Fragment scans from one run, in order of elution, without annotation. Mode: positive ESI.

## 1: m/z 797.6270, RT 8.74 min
- 59.063,26
- 184.072,16
- 383.319,4
- 407.327,4
- 421.331,19
- 423.345,15
- 579.535,6
- 601.519,32
- 603.030,10
- 615.521,5
- 656.567,8
- 703.581,4
- 720.616,87
- 720.693,13
- 735.457,3
- 735.490,4
- 735.520,4
- 735.579,100
- 737.525,17

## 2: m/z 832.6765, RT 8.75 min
- 184.073,21
- 519.436,2
- 533.417,2
- 535.433,2
- 559.433,2
- 561.449,2
- 575.503,3
- 601.515,3
- 649.516,6
- 720.615,6
- 735.588,8
- 737.527,4
- 773.504,6
- 797.537,4
- 797.639,63
- 815.676,5
- 832.688,100

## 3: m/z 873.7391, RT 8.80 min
- 239.239,4
- 265.252,7
- 381.302,3
- 383.316,59
- 409.332,93
- 411.348,7
- 549.489,13
- 577.519,100
- 682.599,10
- 815.697,3

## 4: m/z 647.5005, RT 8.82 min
- 313.275,10
- 341.307,33
- 369.339,9
- 551.508,4
- 573.488,98
- 607.565,91
- 642.604,15
- 647.504,100

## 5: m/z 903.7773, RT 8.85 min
- 59.063,3
- 184.074,6
- 575.502,1
- 576.508,3
- 606.481,2
- 629.473,2
- 630.483,3
- 649.519,1
- 727.566,5
- 756.556,3
- 756.615,2
- 772.548,5
- 790.564,43
- 790.622,14
- 790.691,2
- 868.711,5
- 886.725,3
- 903.766,100

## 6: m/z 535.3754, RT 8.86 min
- 197.080,9
- 409.330,100
- 409.380,5
- 467.307,10
- 535.377,17

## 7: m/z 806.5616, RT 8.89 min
- 184.073,19
- 549.490,1
- 575.503,1
- 650.440,1
- 706.470,1
- 749.634,2
- 758.567,28
- 772.546,1
- 773.619,7
- 806.560,100

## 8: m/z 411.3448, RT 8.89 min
- 217.017,100
- 411.348,13

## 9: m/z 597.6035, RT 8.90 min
- 165.090,5
- 217.017,5
- 429.373,53
- 575.502,100

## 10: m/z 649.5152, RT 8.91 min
- 252.269,9
- 264.269,98
- 282.279,14
- 368.394,4
- 442.297,4
- 443.299,4
- 602.621,4
- 614.626,12
- 632.633,100

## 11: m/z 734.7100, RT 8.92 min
- 184.073,5
- 263.238,4
- 407.314,10
- 409.331,6
- 435.346,69
- 437.362,67
- 463.378,10
- 573.486,9
- 601.518,78
- 629.551,14
- 632.636,7
- 658.652,4
- 713.570,100
- 717.602,14

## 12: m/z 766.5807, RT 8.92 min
- 184.073,7
- 263.237,3
- 407.319,6
- 409.333,5
- 435.347,53
- 437.363,51
- 463.376,7
- 547.469,4
- 573.487,6
- 601.521,66
- 625.521,4
- 629.551,13
- 713.565,14
- 717.602,6
- 734.631,100
- 766.575,25

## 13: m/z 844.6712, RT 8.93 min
- 184.073,100
- 185.077,10
- 195.036,65
- 435.346,24
- 437.362,26
- 463.380,3
- 489.387,4
- 547.473,4
- 573.486,8
- 601.519,40
- 625.519,6
- 629.553,10
- 713.548,4
- 713.575,9
- 734.565,4
- 734.632,73
- 766.578,45
- 786.601,40
- 799.367,4
- 799.569,12
- 799.663,35
- 827.696,4

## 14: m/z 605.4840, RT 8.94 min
- 55.063,1
- 217.016,18
- 275.198,6
- 293.208,21
- 411.047,14
- 429.051,3
- 587.054,5
- 603.576,1
- 605.477,100

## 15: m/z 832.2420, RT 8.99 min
- 221.083,3
- 239.094,1
- 281.051,4
- 299.062,3
- 341.018,2
- 347.180,1
- 355.070,22
- 359.027,1
- 369.300,1
- 383.315,1
- 397.331,3
- 415.036,3
- 429.090,4
- 441.292,2
- 503.107,3
- 551.503,2
- 565.516,2
- 577.124,2
- 591.395,1
- 647.457,27
- 670.599,5
- 670.666,1
- 815.207,1
- 832.241,100

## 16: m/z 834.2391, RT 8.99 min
- 221.084,3
- 239.095,2
- 281.051,3
- 299.061,5
- 355.070,24
- 356.070,6
- 357.068,7
- 415.037,2
- 429.088,4
- 503.106,3
- 647.459,3
- 832.240,71
- 834.239,100

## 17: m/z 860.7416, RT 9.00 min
- 355.068,8
- 356.069,3
- 357.068,5
- 547.473,8
- 549.487,10
- 561.453,5
- 563.468,10
- 573.486,5
- 575.503,12
- 587.465,17
- 589.482,13
- 601.513,2
- 615.498,9
- 825.700,3
- 832.240,16
- 834.239,77
- 843.705,16
- 860.730,100

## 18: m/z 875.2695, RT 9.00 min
- 59.063,4
- 184.071,3
- 547.470,10
- 549.487,10
- 561.448,3
- 563.467,12
- 573.483,5
- 575.503,15
- 577.517,3
- 587.465,17
- 589.485,16
- 601.513,3
- 615.498,11
- 825.701,4
- 832.245,5
- 834.236,23
- 843.707,15
- 860.603,6
- 860.731,100
- 875.264,45

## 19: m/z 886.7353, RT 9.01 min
- 279.229,1
- 547.472,2
- 549.486,2
- 563.462,1
- 573.486,20
- 575.501,10
- 577.522,1
- 587.466,8
- 589.482,19
- 591.498,2
- 599.501,3
- 601.514,4
- 606.155,1
- 613.482,6
- 615.498,20
- 617.510,1
- 832.245,1
- 834.235,3
- 843.708,2
- 851.712,4
- 860.734,9
- 869.723,13
- 874.728,8
- 874.990,1
- 875.266,15
- 875.477,2
- 883.935,1
- 886.747,100

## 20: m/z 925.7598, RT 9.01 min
- 59.063,3
- 573.487,11
- 575.500,5
- 587.467,3
- 589.483,12
- 591.498,2
- 599.503,2
- 613.483,4
- 615.498,12
- 851.708,2
- 869.723,7
- 875.268,2
- 886.745,53
- 925.758,100

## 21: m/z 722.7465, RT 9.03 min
- 59.063,23
- 263.238,4
- 265.253,4
- 395.317,6
- 397.331,25
- 407.316,9
- 409.332,23
- 423.346,100
- 425.363,42
- 435.346,7
- 437.361,9
- 449.362,34
- 451.378,6
- 463.378,9
- 477.395,4
- 547.475,6
- 561.491,10
- 575.504,28
- 577.519,28
- 589.519,14
- 591.534,22
- 603.536,40
- 617.553,13
- 646.652,26
- 678.674,10
- 696.613,86
- 696.686,16
- 705.605,5

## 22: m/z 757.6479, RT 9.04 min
- 59.063,5
- 184.073,10
- 407.313,3
- 409.332,4
- 423.346,35
- 425.363,20
- 435.349,5
- 437.359,3
- 449.362,15
- 451.375,3
- 463.377,5
- 547.474,3
- 561.488,7
- 575.503,21
- 589.521,10
- 603.531,21
- 617.553,7
- 623.501,3
- 646.647,5
- 696.614,11
- 722.512,5
- 722.629,100
- 722.713,99
- 757.648,78

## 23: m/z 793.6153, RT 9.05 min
- 184.073,5
- 185.078,1
- 197.080,4
- 235.094,1
- 355.189,1
- 423.347,2
- 449.366,1
- 575.502,2
- 576.503,2
- 599.167,1
- 601.523,1
- 603.529,2
- 651.539,2
- 652.537,14
- 722.500,1
- 722.632,9
- 722.714,7
- 729.560,3
- 735.573,4
- 743.587,1
- 757.555,12
- 757.650,24
- 761.592,2
- 775.626,1
- 793.611,100

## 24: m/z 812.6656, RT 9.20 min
- 184.073,7
- 437.361,3
- 465.393,3
- 466.398,3
- 515.408,4
- 517.424,3
- 519.439,3
- 551.501,3
- 605.553,4
- 710.623,5
- 715.584,68
- 725.616,3
- 725.645,4
- 751.545,5
- 751.655,97
- 795.641,7
- 812.674,100

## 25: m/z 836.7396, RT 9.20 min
- 184.073,11
- 465.398,3
- 491.406,12
- 515.409,11
- 517.425,5
- 519.439,5
- 523.470,12
- 549.486,15
- 551.501,9
- 563.464,38
- 565.484,10
- 576.510,4
- 577.513,9
- 591.496,15
- 595.470,3
- 597.488,5
- 623.505,6
- 651.535,7
- 710.621,3
- 715.585,35
- 725.631,7
- 751.653,71
- 795.652,9
- 812.527,5
- 812.609,29
- 812.670,100
- 819.646,3
- 819.708,8

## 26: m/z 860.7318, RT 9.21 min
- 184.072,3
- 549.486,6
- 563.469,4
- 573.486,5
- 575.503,10
- 577.516,8
- 587.466,11
- 589.481,3
- 599.502,10
- 601.516,7
- 825.699,4
- 837.738,3
- 843.708,8
- 855.743,100
- 860.727,76

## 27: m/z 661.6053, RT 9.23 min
- 252.269,9
- 253.274,7
- 264.268,100
- 265.247,3
- 265.271,61
- 280.293,3
- 282.281,17
- 283.280,8
- 292.298,26
- 293.302,17
- 310.308,7
- 631.654,9
- 643.650,36
- 659.596,4

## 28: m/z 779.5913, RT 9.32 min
- 279.229,2
- 355.190,5
- 492.338,3
- 615.495,63
- 729.563,3
- 744.624,11
- 747.571,2
- 761.589,4
- 762.628,3
- 779.598,100

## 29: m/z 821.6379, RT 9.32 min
- 183.064,6
- 225.110,3
- 355.188,4
- 615.497,19
- 729.559,3
- 744.623,9
- 747.565,3
- 761.583,5
- 762.634,3
- 779.598,82
- 821.643,100

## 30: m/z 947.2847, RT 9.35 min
- 59.063,3
- 575.504,7
- 591.498,4
- 601.522,4
- 663.500,5
- 893.723,4
- 911.728,12
- 936.747,100
- 947.285,66

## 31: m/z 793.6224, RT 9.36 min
- 184.073,4
- 489.394,9
- 491.409,21
- 493.428,6
- 515.406,3
- 517.425,6
- 547.473,5
- 573.489,6
- 575.504,4
- 577.520,3
- 599.506,12
- 601.520,10
- 652.539,3
- 724.638,3
- 771.654,7
- 788.604,7
- 788.677,75
- 793.628,100

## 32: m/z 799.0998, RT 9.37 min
- 217.017,30
- 411.047,62
- 491.412,6
- 587.055,8
- 599.500,4
- 601.517,4
- 605.073,20
- 652.542,4
- 781.084,4
- 788.619,5
- 788.677,28
- 793.629,100
- 799.105,8

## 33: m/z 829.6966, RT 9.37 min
- 59.063,7
- 184.073,5
- 197.083,1
- 217.017,16
- 411.046,29
- 491.409,1
- 573.477,1
- 577.521,1
- 587.058,4
- 605.078,9
- 770.477,2
- 781.081,2
- 788.612,2
- 788.672,6
- 793.627,19
- 793.686,1
- 798.556,1
- 798.642,20
- 798.731,1
- 799.098,3
- 799.119,1
- 812.656,3
- 829.703,100

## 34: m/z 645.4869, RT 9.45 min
- 149.133,1
- 163.148,1
- 197.081,35
- 203.179,1
- 237.112,2
- 263.128,1
- 441.301,1
- 509.362,2
- 535.381,9
- 563.406,1
- 573.434,1
- 591.442,25
- 591.498,13
- 613.463,2
- 627.473,3
- 645.487,100

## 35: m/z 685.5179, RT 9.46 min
- 197.081,22
- 645.487,9
- 653.490,4
- 659.501,28
- 671.503,100
- 685.521,39

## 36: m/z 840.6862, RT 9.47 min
- 197.081,15
- 411.348,5
- 412.349,6
- 439.378,10
- 440.384,18
- 543.440,22
- 545.457,26
- 547.472,8
- 551.502,8
- 552.508,12
- 569.455,19
- 571.472,10
- 573.489,8
- 580.535,12
- 595.472,7
- 597.488,14
- 599.501,9
- 601.518,4
- 671.504,4
- 699.533,10
- 713.549,100
- 713.646,47
- 782.572,7
- 805.671,4
- 823.682,28
- 838.046,3

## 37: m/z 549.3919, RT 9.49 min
- 135.117,4
- 149.133,5
- 151.071,4
- 154.065,4
- 169.084,4
- 181.084,6
- 191.077,4
- 195.040,5
- 197.080,77
- 203.188,5
- 211.106,4
- 237.115,5
- 263.132,4
- 313.287,8
- 347.226,4
- 399.248,21
- 409.390,8
- 441.301,41
- 441.386,11
- 460.287,4
- 477.445,35
- 491.352,7
- 505.360,6
- 505.386,5
- 523.319,5
- 523.378,100
- 523.472,36
- 549.397,31

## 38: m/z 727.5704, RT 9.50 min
- 411.346,61
- 439.378,59
- 523.381,4
- 549.487,9
- 551.504,16
- 579.534,40
- 607.567,18
- 712.643,100
- 727.564,11

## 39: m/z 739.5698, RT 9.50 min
- 197.081,3
- 411.348,25
- 437.362,25
- 438.366,36
- 439.378,71
- 440.382,65
- 465.394,64
- 466.397,100
- 467.410,8
- 468.411,11
- 494.433,5
- 523.474,5
- 524.478,5
- 549.486,10
- 550.489,18
- 551.502,13
- 552.507,13
- 577.521,27
- 578.521,94
- 579.533,23
- 605.548,9
- 606.552,47
- 607.567,8
- 712.646,58
- 722.637,4
- 727.567,13
- 727.652,9
- 739.562,17

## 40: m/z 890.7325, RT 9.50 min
- 279.232,4
- 569.453,5
- 571.472,9
- 575.503,12
- 577.518,78
- 578.520,4
- 589.479,5
- 591.497,59
- 593.512,8
- 603.530,3
- 617.512,100
- 619.527,4
- 739.664,11
- 833.603,20
- 873.750,47

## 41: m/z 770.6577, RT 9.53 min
- 263.238,3
- 463.377,7
- 465.393,32
- 467.410,72
- 491.410,94
- 493.422,16
- 519.442,12
- 521.455,5
- 547.475,12
- 549.493,8
- 575.504,100
- 577.518,10
- 598.489,3
- 603.531,19
- 764.675,54
- 768.194,3

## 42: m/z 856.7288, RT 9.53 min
- 59.064,7
- 184.073,3
- 491.410,3
- 503.407,4
- 505.427,10
- 507.435,3
- 529.431,4
- 531.439,5
- 543.453,4
- 545.453,3
- 561.488,6
- 573.489,9
- 575.500,16
- 601.515,7
- 744.619,5
- 761.496,3
- 770.634,96
- 779.619,3
- 779.685,20
- 785.657,8
- 791.547,5
- 802.565,6
- 802.690,100
- 839.670,5

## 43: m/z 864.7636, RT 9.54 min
- 313.274,1
- 519.440,5
- 543.441,4
- 545.458,1
- 547.473,2
- 549.489,10
- 551.502,7
- 563.465,1
- 565.482,7
- 573.489,6
- 575.505,3
- 577.519,11
- 591.497,31
- 593.514,3
- 599.502,1
- 601.515,2
- 619.530,2
- 623.503,2
- 761.498,1
- 770.638,7
- 779.680,1
- 802.688,9
- 829.726,3
- 847.740,12
- 856.529,1
- 856.579,1
- 856.715,13
- 864.754,100

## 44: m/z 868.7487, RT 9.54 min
- 519.441,9
- 543.441,5
- 547.472,4
- 549.487,24
- 551.503,31
- 565.484,12
- 570.455,6
- 571.464,8
- 572.476,7
- 573.483,13
- 575.502,6
- 577.518,45
- 579.533,7
- 591.497,56
- 593.511,8
- 597.483,5
- 599.503,5
- 601.518,4
- 619.524,4
- 623.498,4
- 810.607,3
- 829.730,3
- 833.756,5
- 847.739,17
- 851.704,13
- 851.774,5
- 856.718,5
- 864.761,100

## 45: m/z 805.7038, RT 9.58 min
- 59.064,10
- 491.408,51
- 493.424,60
- 495.441,10
- 517.425,24
- 519.442,33
- 521.459,6
- 545.454,17
- 547.474,19
- 549.483,5
- 573.489,27
- 575.503,28
- 577.520,5
- 601.518,53
- 603.539,4
- 773.663,6
- 790.689,100
- 805.700,86

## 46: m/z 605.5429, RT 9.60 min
- 57.073,1
- 135.128,1
- 151.146,1
- 217.018,19
- 265.249,3
- 266.256,1
- 267.265,1
- 411.048,15
- 605.546,100

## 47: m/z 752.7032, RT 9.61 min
- 217.018,16
- 411.046,13
- 451.380,3
- 453.394,61
- 465.396,9
- 467.406,11
- 479.408,98
- 481.424,17
- 493.428,22
- 495.443,5
- 507.439,15
- 509.458,6
- 521.458,5
- 535.471,11
- 549.489,9
- 551.514,6
- 563.499,26
- 577.519,74
- 591.533,7
- 605.547,100
- 605.619,4
- 735.653,4

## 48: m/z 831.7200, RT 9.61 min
- 59.063,11
- 453.393,5
- 479.410,9
- 507.437,4
- 531.443,7
- 535.469,2
- 557.456,3
- 563.500,4
- 571.469,5
- 573.485,4
- 577.519,9
- 587.500,2
- 599.505,7
- 601.512,2
- 605.552,3
- 752.673,26
- 811.681,4
- 828.549,5
- 828.704,67
- 831.719,100

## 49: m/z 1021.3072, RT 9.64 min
- 59.064,3
- 299.062,6
- 355.070,7
- 429.089,11
- 503.105,10
- 921.693,9
- 921.746,20
- 979.804,10
- 980.276,100
- 1021.305,77

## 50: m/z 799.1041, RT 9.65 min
- 217.017,67
- 393.037,4
- 411.046,100
- 587.053,8
- 605.071,31
- 781.082,3
- 799.105,13

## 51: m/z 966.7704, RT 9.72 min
- 603.531,4
- 621.487,17
- 772.651,7
- 916.743,4
- 931.805,100
- 966.758,99

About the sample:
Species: Rattus norvegicus
Preparation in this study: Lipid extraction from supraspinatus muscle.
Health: rotator cuff tear
Setting: left shoulder
Material: supraspinatus muscle
Time: 30 days after surgery
Data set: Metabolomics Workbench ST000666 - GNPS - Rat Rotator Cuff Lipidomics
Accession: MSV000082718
